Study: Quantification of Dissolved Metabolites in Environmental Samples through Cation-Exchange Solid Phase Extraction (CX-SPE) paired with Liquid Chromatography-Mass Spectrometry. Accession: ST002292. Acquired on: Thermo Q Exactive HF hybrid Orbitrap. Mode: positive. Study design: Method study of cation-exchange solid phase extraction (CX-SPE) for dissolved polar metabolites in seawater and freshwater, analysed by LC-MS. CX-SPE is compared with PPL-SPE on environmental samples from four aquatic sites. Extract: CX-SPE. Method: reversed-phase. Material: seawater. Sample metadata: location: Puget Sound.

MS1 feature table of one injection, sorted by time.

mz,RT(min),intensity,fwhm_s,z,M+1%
187.094,0.73,1.6e5,3,-,-
97.029,0.73,1.4e5,8,-,-
276.119,0.73,1.4e5,6,-,-
348.049,0.73,1.4e5,2,-,-
808.033,0.73,1.4e5,1,-,-
336.029,0.73,1.4e5,2,-,-
658.882,0.73,1.3e5,1,-,-
169.122,0.73,1.2e5,16,-,-
263.033,0.73,8.7e4,2,-,-
337.927,0.73,4.0e5,3,-,-
199.169,0.73,3.5e5,3,-,-
383.909,0.73,2.6e5,3,-,-
812.988,0.73,1.8e5,2,-,-
139.112,0.73,1.7e5,6,-,-
142.996,0.73,1.6e5,5,-,-
494.029,0.73,1.5e5,2,-,-
230.077,0.73,1.4e5,5,-,-
249.108,0.73,1.4e5,3,-,-
321.962,0.73,1.1e5,2,-,-
362.032,0.73,1.1e5,3,-,-
276.017,0.73,9.5e4,1,-,-
267.998,0.73,9.5e4,2,-,-
189.051,0.73,7.9e4,2,-,-
378.954,0.74,4.3e5,3,-,-
303.007,0.74,4.3e5,5,-,-
256.080,0.74,4.3e5,2,-,-
133.052,0.74,2.8e5,4,-,-
91.055,0.74,2.5e5,10,-,-
355.938,0.74,2.3e5,2,-,-
186.022,0.74,1.6e5,5,-,-
498.984,0.74,1.4e5,2,-,-
116.052,0.74,1.2e5,2,-,-
259.104,0.74,1.2e5,2,-,-
253.929,0.74,1.1e5,2,-,-
271.104,0.74,1.1e5,4,-,-
113.046,0.74,9.0e4,2,-,-
140.997,0.74,2.4e5,5,-,-
170.096,0.74,2.0e5,10,-,-
204.044,0.74,1.9e5,4,-,-
135.040,0.74,1.8e5,4,-,-
653.927,0.74,1.6e5,2,-,-
394.926,0.74,1.4e5,3,-,-
279.953,0.74,8.0e4,2,-,-
201.087,0.75,2.7e5,7,-,-
141.065,0.75,2.6e5,3,-,-
134.118,0.75,2.0e5,3,-,-
144.138,0.75,1.5e5,10,-,-
158.081,0.75,1.4e5,7,-,-
262.984,0.75,1.4e5,5,-,-
101.080,0.75,1.4e5,5,-,-
125.096,0.75,1.3e5,11,-,-
116.046,0.75,1.2e5,10,-,-
104.059,0.75,8.6e4,1,-,-
160.023,0.75,2.5e5,6,-,-
347.145,0.75,2.2e5,2,-,-
159.051,0.75,2.0e5,4,-,-
246.003,0.75,1.9e5,4,-,-
201.073,0.75,1.9e5,2,-,-
243.109,0.75,1.8e5,5,-,-
163.001,0.75,1.7e5,4,-,-
217.149,0.75,1.6e5,1,-,-
258.109,0.75,1.6e5,9,-,-
217.572,0.75,1.5e5,5,-,-
214.017,0.75,1.4e5,3,-,-
199.071,0.75,1.3e5,8,-,-
195.077,0.75,1.1e5,6,-,-
158.056,0.75,1.1e5,3,-,-
141.091,0.75,1.1e5,2,-,-
201.098,0.75,1.1e5,3,-,-
288.119,0.75,1.1e5,4,-,-
290.135,0.75,1.1e5,2,-,-
260.088,0.75,1.1e5,3,-,-
272.124,0.75,9.8e4,3,-,-
272.022,0.76,4.0e5,2,-,-
243.120,0.76,3.9e5,5,-,-
204.033,0.76,3.8e5,4,-,-
231.061,0.76,3.6e5,2,-,-
181.645,0.76,3.0e5,4,-,-
219.134,0.76,2.7e5,6,-,-
233.113,0.76,2.4e5,4,-,-
187.006,0.76,2.3e5,4,-,-
365.959,0.76,1.7e5,2,-,-
213.087,0.76,1.6e5,5,-,-
243.098,0.76,1.6e5,6,-,-
99.045,0.76,1.5e5,4,-,-
218.102,0.76,1.4e5,7,-,-
153.054,0.76,1.4e5,16,-,-
246.109,0.76,1.4e5,6,-,-
274.103,0.76,1.4e5,5,-,-
273.108,0.76,1.3e5,8,-,-
222.134,0.76,1.3e5,4,-,-
257.113,0.76,1.3e5,4,-,-
160.061,0.76,1.3e5,8,-,-
244.130,0.76,1.2e5,3,-,-
241.082,0.76,1.1e5,2,-,-
187.108,0.76,3.9e5,5,-,-
98.090,0.76,3.2e5,2,-,-
142.071,0.76,3.1e5,2,-,-
100.937,0.76,3.1e5,4,-,-
245.113,0.76,3.1e5,6,-,-
138.137,0.76,3.0e5,3,-,-
93.138,0.76,2.6e5,3,-,-
222.881,0.76,2.5e5,8,-,-
217.118,0.76,2.3e5,5,-,-
171.051,0.76,2.2e5,4,-,-
145.061,0.76,2.0e5,7,-,-
225.087,0.76,1.9e5,2,-,-
279.991,0.76,1.9e5,4,-,-
263.976,0.76,1.8e5,4,-,-
202.082,0.76,1.7e5,6,-,-
236.926,0.76,1.7e5,4,-,-
232.129,0.76,1.6e5,5,-,-
115.948,0.76,1.6e5,4,-,-
204.123,0.76,1.6e5,6,-,-
254.937,0.76,1.5e5,4,-,-
190.082,0.76,1.5e5,8,-,-
112.040,0.76,1.4e5,5,-,-
246.097,0.76,1.3e5,3,-,-
203.066,0.76,1.2e5,5,-,-
259.093,0.76,1.1e5,7,-,-
104.968,0.76,1.1e5,2,-,-
186.076,0.76,1.0e5,4,-,-
153.127,0.76,1.0e5,4,-,-
229.093,0.76,9.8e4,2,-,-
114.067,0.77,3.3e5,4,-,-
252.971,0.77,2.5e5,5,-,-
215.102,0.77,2.0e5,6,-,-
186.087,0.77,2.0e5,5,-,-
260.001,0.77,1.8e5,11,-,-
264.167,0.77,1.7e5,2,-,-
246.134,0.77,1.7e5,3,-,-
230.114,0.77,1.6e5,7,-,-
253.066,0.77,1.5e5,3,-,-
174.076,0.77,1.5e5,8,-,-
150.965,0.77,1.4e5,3,-,-
144.077,0.77,1.3e5,6,-,-
170.081,0.77,1.3e5,6,-,-
152.995,0.77,1.2e5,8,-,-
230.102,0.77,1.1e5,4,-,-
156.066,0.77,9.4e4,3,-,-
156.970,0.77,9.4e4,2,-,-
258.153,0.77,8.1e4,2,-,-
285.108,0.77,7.7e4,2,-,-
152.071,0.77,4.6e5,5,-,-
129.102,0.77,4.0e5,3,-,-
279.040,0.77,3.9e5,3,1,32
119.992,0.77,3.7e5,4,-,-
115.051,0.77,3.7e5,4,-,-
165.988,0.77,3.4e5,4,-,-
171.077,0.77,3.3e5,4,-,-
102.536,0.77,3.1e5,7,-,-
122.547,0.77,2.5e5,8,-,-
176.014,0.77,2.0e5,9,-,-
172.072,0.77,1.8e5,4,-,-
208.040,0.77,1.7e5,6,-,-
130.061,0.77,1.6e5,2,-,-
223.988,0.77,1.6e5,8,-,-
121.966,0.77,1.6e5,6,-,-
109.023,0.77,1.5e5,6,-,-
173.067,0.77,1.4e5,4,-,-
252.980,0.77,1.4e5,2,-,-
256.975,0.77,1.4e5,4,-,-
434.036,0.77,1.4e5,2,-,-
215.949,0.77,1.3e5,3,-,-
199.030,0.77,1.3e5,7,-,-
259.129,0.77,1.2e5,5,-,-
147.031,0.77,1.2e5,8,-,-
285.119,0.77,1.1e5,4,-,-
232.118,0.77,1.1e5,2,-,-
213.969,0.77,1.1e5,2,-,-
201.123,0.77,9.3e4,3,-,-
159.011,0.77,8.7e4,4,-,-
165.994,0.78,3.7e5,6,-,-
244.134,0.78,3.5e5,2,-,-
135.044,0.78,3.1e5,5,-,-
111.021,0.78,2.8e5,8,-,-
275.996,0.78,2.2e5,2,-,-
154.061,0.78,1.9e5,2,-,-
174.113,0.78,1.9e5,6,-,-
210.019,0.78,1.9e5,7,-,-
174.088,0.78,1.7e5,6,-,-
171.035,0.78,1.7e5,5,-,-
105.021,0.78,1.6e5,3,-,-
115.964,0.78,1.6e5,10,-,-
149.953,0.78,1.3e5,9,-,-
232.093,0.78,1.2e5,8,-,-
214.118,0.78,1.2e5,2,-,-
125.002,0.78,1.1e5,4,-,-
210.076,0.78,1.0e5,6,-,-
260.113,0.78,8.6e4,3,-,-
278.027,0.78,4.0e5,7,-,-
180.381,0.78,3.4e5,3,-,-
148.019,0.78,3.4e5,8,-,-
181.646,0.78,2.7e5,2,-,-
113.046,0.78,2.6e5,2,-,-
268.146,0.78,2.6e5,3,-,-
136.018,0.78,2.2e5,3,-,-
247.129,0.78,1.8e5,6,-,-
110.522,0.78,1.7e5,4,-,-
164.062,0.78,1.7e5,2,-,-
